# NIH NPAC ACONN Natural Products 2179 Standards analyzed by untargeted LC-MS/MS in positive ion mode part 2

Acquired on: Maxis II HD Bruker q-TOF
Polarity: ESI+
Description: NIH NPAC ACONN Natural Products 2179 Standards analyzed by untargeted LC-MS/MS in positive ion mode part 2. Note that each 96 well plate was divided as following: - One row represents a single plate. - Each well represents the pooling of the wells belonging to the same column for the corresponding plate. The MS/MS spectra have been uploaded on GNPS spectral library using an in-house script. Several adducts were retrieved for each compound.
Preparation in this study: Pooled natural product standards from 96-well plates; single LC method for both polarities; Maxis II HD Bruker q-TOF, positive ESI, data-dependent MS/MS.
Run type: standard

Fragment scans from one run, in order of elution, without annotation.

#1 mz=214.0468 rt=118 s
76.9982   68
86.0026   262
90.9308   25
95.0094   1000
104.0147   214
108.9605   58
114.1388   36
116.0053   216
116.1581   63
117.9968   38
121.1223   21
125.0093   98
126.0080   43
146.0087   320
153.0202   34
214.0473   467

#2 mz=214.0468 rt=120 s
76.9987   115
84.0795   37
85.9500   57
86.0025   309
86.9957   90
95.0091   1000
97.9881   57
104.0131   624
109.9886   53
116.0058   286
116.9655   41
116.9970   44
118.0022   74
125.0108   190
134.9776   63
141.0137   40
146.0077   202
214.0494   123

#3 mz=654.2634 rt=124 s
151.0766   54
212.0361   28
224.0457   19
227.0482   32
228.0542   20
239.0469   37
255.0448   43
257.0576   47
267.0807   20
283.0693   19
293.0586   28
295.0741   45
311.0708   19
587.2062   21
603.1577   27
636.2620   36
637.2589   27
654.2717   1000

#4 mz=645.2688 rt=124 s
79.0213   14
85.0279   34
91.0540   20
92.0570   9
97.0287   29
115.0408   19
127.0393   16
133.0501   37
145.0509   23
151.0772   8
161.0489   8
163.0605   19
253.1064   11
259.0855   13
295.1024   14
318.0882   10
325.1200   15
645.2763   1000

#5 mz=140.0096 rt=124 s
70.9393   68
78.9979   374
79.0215   226
80.9902   131
86.9920   146
88.9886   157
95.0098   260
97.0053   1000
99.0021   276
104.9590   182
107.9618   179
108.9881   81
124.9625   112
127.9479   87

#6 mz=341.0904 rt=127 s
91.0546   1000
98.9736   344
133.0657   199
137.0585   264
146.9947   256
159.0002   234
175.0762   217
182.9939   190
189.0072   288
196.0519   156
231.0144   193
236.0554   184
237.0269   461
249.0274   200
261.0261   198
279.0507   202
302.0874   270
311.1301   243

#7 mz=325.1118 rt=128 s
81.0325   265
85.0267   261
90.9044   194
97.0298   173
127.0397   437
143.0176   348
143.9824   176
153.8949   242
159.0090   1000
168.9189   656
168.9897   269
171.9044   590
186.9273   884
186.9990   364
189.9121   289
204.9351   232
246.9319   649
246.9977   209

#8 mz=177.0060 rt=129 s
76.9968   46
78.9935   61
86.0029   331
86.9930   177
95.0089   1000
96.0043   407
97.0043   76
104.0145   725
105.0133   92
108.9968   71
116.0052   299
117.0043   187
118.0001   120
118.9900   47
125.0108   153
126.0082   92
146.0078   117
147.0045   82

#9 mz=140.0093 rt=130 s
76.9639   167
78.9976   196
80.9905   378
81.0635   61
88.9929   88
92.9719   99
96.0383   203
97.0063   740
99.0042   1000
101.9930   97
106.9528   72
110.0049   112
117.0068   114
119.0011   128
120.9873   100
125.9722   63
126.9070   94
127.0002   61

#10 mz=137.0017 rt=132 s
69.9832   40
74.0113   42
77.9870   207
79.0059   37
86.0028   257
86.9917   825
90.9077   53
94.9714   51
95.0099   915
95.9983   1000
99.0065   91
102.9511   113
104.0160   493
107.0017   41
108.9917   58
116.0055   143
116.9935   47
125.0124   149

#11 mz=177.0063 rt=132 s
76.9973   44
86.0029   324
86.9949   166
87.9950   101
95.0087   1000
96.0061   300
97.0055   95
104.0138   438
105.0127   132
107.0015   31
107.9948   35
108.9965   64
116.0065   263
117.0037   154
118.0008   113
125.0109   79
126.0090   138
147.0065   44

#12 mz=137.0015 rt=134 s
74.0112   45
77.9886   393
78.9821   41
80.0063   35
81.0574   62
86.0028   269
86.9927   606
88.9355   105
95.0089   1000
95.9978   479
96.0226   47
97.0013   48
102.9509   33
104.0137   253
116.0045   342
116.1315   46
117.0006   75
125.0121   158
